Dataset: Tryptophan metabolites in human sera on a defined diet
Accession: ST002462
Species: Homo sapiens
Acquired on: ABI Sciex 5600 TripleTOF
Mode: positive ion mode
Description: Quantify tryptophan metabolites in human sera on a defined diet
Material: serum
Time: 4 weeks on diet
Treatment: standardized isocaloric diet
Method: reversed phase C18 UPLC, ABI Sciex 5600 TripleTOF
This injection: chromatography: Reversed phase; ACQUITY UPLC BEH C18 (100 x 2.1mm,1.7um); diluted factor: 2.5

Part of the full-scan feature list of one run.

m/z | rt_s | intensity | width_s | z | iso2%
275.195 | 860 | 1.4e2 | 12 | - | -
100.964 | 860 | 1.4e2 | 14 | - | -
135.129 | 860 | 1.2e2 | 51 | - | -
315.250 | 863 | 5.0e2 | 12 | - | -
273.252 | 865 | 5.3e2 | 11 | - | -
123.110 | 865 | 2.7e2 | 41 | - | -
273.200 | 865 | 1.8e2 | 23 | - | -
194.137 | 865 | 1.5e2 | 14 | - | -
315.215 | 865 | 1.3e2 | 23 | - | -
99.976 | 865 | 1.2e2 | 23 | - | -
371.234 | 867 | 7.3e2 | 14 | - | -
255.238 | 867 | 6.2e2 | 11 | - | -
172.150 | 867 | 2.0e2 | 16 | - | -
155.121 | 867 | 1.2e2 | 23 | - | -
415.203 | 869 | 7.3e2 | 9 | - | -
461.896 | 869 | 2.6e2 | 14 | 2 | -
309.240 | 869 | 1.4e2 | 21 | - | -
333.278 | 869 | 9.8e1 | 11 | - | -
449.344 | 872 | 5.6e2 | 28 | 1 | -
493.719 | 872 | 4.9e2 | 18 | 3 | -
464.876 | 872 | 3.8e2 | 16 | - | -
389.315 | 872 | 2.8e2 | 16 | - | -
488.044 | 872 | 2.5e2 | 14 | 3 | -
479.709 | 872 | 1.7e2 | 16 | - | -
427.337 | 872 | 1.3e2 | 18 | - | -
90.514 | 872 | 9.1e1 | 41 | - | -
471.712 | 872 | 8.8e1 | 16 | - | -
443.237 | 874 | 6.6e2 | 11 | - | -
450.870 | 874 | 6.0e2 | 14 | 2 | -
297.277 | 874 | 5.3e2 | 7 | - | -
481.027 | 874 | 5.1e2 | 16 | - | -
407.290 | 874 | 2.3e2 | 14 | - | -
395.268 | 874 | 2.1e2 | 16 | - | -
369.233 | 874 | 2.0e2 | 34 | - | -
301.287 | 874 | 1.5e2 | 9 | - | -
439.877 | 874 | 1.3e2 | 14 | - | -
466.016 | 876 | 5.7e2 | 16 | 3 | -
479.040 | 876 | 3.8e2 | 18 | - | -
255.260 | 876 | 2.9e2 | 12 | - | -
477.387 | 876 | 2.5e2 | 9 | - | -
173.096 | 876 | 1.6e2 | 48 | - | -
235.231 | 876 | 1.1e2 | 21 | - | -
136.074 | 876 | 1.0e2 | 32 | - | -
103.964 | 876 | 6.7e1 | 28 | - | -
257.276 | 879 | 5.7e2 | 23 | - | -
252.260 | 879 | 4.3e2 | 21 | - | -
305.279 | 879 | 3.8e2 | 30 | - | -
427.300 | 879 | 2.7e2 | 18 | - | -
371.145 | 879 | 2.6e2 | 9 | - | -
391.381 | 879 | 2.3e2 | 18 | - | -
428.339 | 879 | 2.3e2 | 9 | - | -
383.342 | 879 | 1.9e2 | 25 | - | -
471.375 | 879 | 1.7e2 | 12 | - | -
355.151 | 879 | 1.2e2 | 18 | - | -
278.241 | 879 | 1.2e2 | 11 | - | -
359.293 | 879 | 1.1e2 | 21 | - | -
280.194 | 879 | 1.1e2 | 21 | - | -
123.092 | 879 | 9.8e1 | 46 | - | -
241.279 | 879 | 9.7e1 | 32 | - | -
178.177 | 879 | 6.9e1 | 23 | - | -
254.241 | 881 | 6.0e2 | 11 | - | -
240.222 | 881 | 5.0e2 | 9 | - | -
420.339 | 881 | 2.5e2 | 16 | - | -
428.855 | 881 | 2.4e2 | 14 | - | -
464.698 | 881 | 1.6e2 | 21 | - | -
268.258 | 881 | 1.6e2 | 9 | - | -
239.113 | 881 | 8.6e1 | 23 | - | -
250.242 | 881 | 8.6e1 | 16 | - | -
149.147 | 883 | 4.7e2 | 14 | - | -
451.344 | 883 | 3.2e2 | 16 | 3 | -
429.315 | 883 | 2.9e2 | 14 | - | -
347.306 | 883 | 2.8e2 | 23 | - | -
421.371 | 883 | 2.4e2 | 14 | - | -
461.382 | 883 | 2.3e2 | 23 | - | -
305.274 | 883 | 1.9e2 | 16 | - | -
365.306 | 883 | 1.8e2 | 34 | - | -
449.685 | 883 | 1.7e2 | 21 | 3 | -
484.385 | 883 | 1.6e2 | 23 | - | -
444.010 | 883 | 1.1e2 | 16 | - | -
358.344 | 883 | 1.0e2 | 23 | - | -
133.113 | 883 | 9.0e1 | 18 | - | -
189.168 | 883 | 8.3e1 | 25 | - | -
193.141 | 883 | 7.9e1 | 14 | - | -
263.219 | 883 | 6.7e1 | 18 | - | -
135.129 | 886 | 3.1e2 | 9 | - | -
237.211 | 886 | 2.2e2 | 16 | - | -
277.243 | 886 | 1.7e2 | 37 | - | -
100.965 | 886 | 1.1e2 | 115 | - | -
329.308 | 886 | 1.1e2 | 76 | - | -
74.065 | 886 | 7.9e1 | 172 | - | -
421.305 | 888 | 2.8e2 | 18 | - | -
436.660 | 888 | 2.5e2 | 11 | - | -
430.426 | 888 | 1.5e2 | 39 | - | -
435.360 | 888 | 1.4e2 | 11 | - | -
395.317 | 888 | 1.1e2 | 25 | - | -
415.830 | 888 | 9.1e1 | 28 | - | -
399.309 | 890 | 1.6e2 | 16 | - | -
311.216 | 890 | 1.4e2 | 14 | - | -
397.801 | 890 | 1.2e2 | 55 | - | -
421.984 | 890 | 1.0e2 | 18 | - | -
